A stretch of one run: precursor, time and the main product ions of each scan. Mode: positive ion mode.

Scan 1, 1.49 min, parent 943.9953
strong (>30%): 943.9856
medium (5-30%): 257.9459 330.9591 434.9952 476.9199 507.8783 544.9642 568.8830 574.9799 659.0663 706.1848 740.9204 769.9486 902.0097

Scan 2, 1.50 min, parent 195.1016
strong (>30%): 98.9690 113.9649 130.9663 136.0705 177.1353 195.1041

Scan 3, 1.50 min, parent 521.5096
strong (>30%): 185.0202 228.0560 233.0845 245.0664 268.9966 307.1560 345.1228 365.1323 377.9494 378.1197 398.0188 427.7328 498.4939 509.9839

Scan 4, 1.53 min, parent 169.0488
strong (>30%): 109.0600 110.0098 110.9553 127.0422 130.0046 139.0333 143.0822 169.0476
medium (5-30%): 110.1037 157.0383 159.0750

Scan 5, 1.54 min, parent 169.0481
strong (>30%): 97.9913 126.9682 128.0154 130.0137 131.0027 152.9476 154.0375 169.0498
medium (5-30%): 85.9597 93.9421 128.1235 133.9761 141.9750 153.0929

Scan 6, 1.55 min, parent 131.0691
strong (>30%): 79.0006 107.0141 111.0204 112.0123 112.9643 113.0638 113.9670 120.0264 131.0688

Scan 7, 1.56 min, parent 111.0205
strong (>30%): 81.5200 88.0245 90.5286 98.5113 99.3892 99.5095 99.5301 100.5114 108.5171
medium (5-30%): 100.7649 102.0335

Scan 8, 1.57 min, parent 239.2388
strong (>30%): 95.0895 101.0668 109.0642 133.1091 146.0783 163.0718 178.9368 185.1340 210.9775 217.9430 219.1316 221.0804 222.9902 233.9422

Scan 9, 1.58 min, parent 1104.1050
strong (>30%): 183.0988
medium (5-30%): 181.0805 184.1032 185.1042 630.9100 785.9910 804.3760 943.9880
weak (<5%): 177.0092 235.0912 273.1086 506.1038 518.0335 785.9519

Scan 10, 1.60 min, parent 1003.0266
strong (>30%): 225.0962 384.2005 416.0379 527.9005 537.8052 584.9249 660.6818 763.1272 767.8130 768.0502 792.6055 802.4524 810.9709 943.9943

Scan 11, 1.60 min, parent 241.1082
strong (>30%): 121.0380 123.1182 135.9367 139.0052 148.0719 158.9470 183.0993 187.1541 191.0430 203.0858 206.0690 207.1331 219.0697 225.1082

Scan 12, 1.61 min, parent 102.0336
strong (>30%): 79.0175 88.0230 97.0276
medium (5-30%): 82.0581 83.0545 84.9608 89.0162 91.0260 100.0669

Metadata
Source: Homo sapiens
MS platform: maXis
Study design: Molecular traces left on hands and phones were sampled from volunteers, repeated 4 months after a first collection. The study asks how stable personal skin and lifestyle chemistry is on hands and phones over time.
Material: phone surface swab
Time: 4 months after first collection (Time2)
Method: maXis Impact, ESI positive
Extract: ethanol-water (1:1)
Dataset: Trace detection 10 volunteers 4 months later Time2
